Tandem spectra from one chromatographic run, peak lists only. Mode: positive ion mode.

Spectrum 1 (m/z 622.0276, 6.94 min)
m/z:
248.922,287.943,351.966,393.989,519.052,534.948,540.003,549.580,558.026,622.030
INTENSITY:
60,70,70,130,95,66,95,68,95,1000

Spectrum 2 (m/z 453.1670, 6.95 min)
m/z:
161.027,201.025,238.935,259.975,305.160,326.890,370.880,395.969,405.256,453.169
INTENSITY:
90,78,84,84,102,84,126,99,78,1000

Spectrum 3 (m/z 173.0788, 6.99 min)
m/z:
99.004,102.970,104.005,125.963,143.998,149.944,150.011,150.939,169.003,173.077
INTENSITY:
75,98,98,102,94,145,318,98,82,1000

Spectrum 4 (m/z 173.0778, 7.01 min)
m/z:
122.016,131.928,149.939,150.014,151.936,167.952,169.953,173.074
INTENSITY:
132,147,379,1000,81,77,62,493

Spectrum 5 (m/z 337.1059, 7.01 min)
m/z:
208.974,217.080,223.144,259.889,274.952,296.922,299.978,335.226,335.282,337.104
INTENSITY:
75,80,106,83,72,95,66,221,106,1000

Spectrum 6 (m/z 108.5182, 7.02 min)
m/z:
86.031,87.005,95.122,96.009,98.016,104.018
INTENSITY:
273,1000,240,407,313,167

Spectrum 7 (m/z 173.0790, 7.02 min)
m/z:
115.035,119.005,131.931,132.000,144.002,150.014,153.964,155.968,156.970,159.964
INTENSITY:
207,293,293,405,362,1000,215,224,224,224

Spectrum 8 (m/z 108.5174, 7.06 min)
m/z:
78.995,86.004,87.004,94.021,96.012,105.016
INTENSITY:
276,184,1000,270,171,151

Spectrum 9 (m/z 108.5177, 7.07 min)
m/z:
87.004,95.011,96.009,98.012,104.017
INTENSITY:
400,558,253,1000,463

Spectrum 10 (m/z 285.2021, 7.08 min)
m/z:
88.072,169.020,204.891,249.220,261.101,263.987,268.264,269.265,271.021,285.206
INTENSITY:
154,142,108,100,117,108,175,154,100,1000

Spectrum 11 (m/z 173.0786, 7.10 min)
m/z:
118.997,131.931,132.003,133.931,149.939,150.014,167.955,168.023,173.075
INTENSITY:
74,77,151,84,127,1000,74,50,415

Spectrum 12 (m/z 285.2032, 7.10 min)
m/z:
86.057,177.033,214.970,268.262,270.273,282.052,285.204
INTENSITY:
92,129,124,645,74,138,1000

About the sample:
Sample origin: Mus musculus
MS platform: Bruker impact HD (Q-TOF)
Preparation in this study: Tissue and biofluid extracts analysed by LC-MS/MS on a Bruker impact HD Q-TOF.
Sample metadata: material: urine; time: embryonic day 17.5; treatment: saline (vehicle control)
Title: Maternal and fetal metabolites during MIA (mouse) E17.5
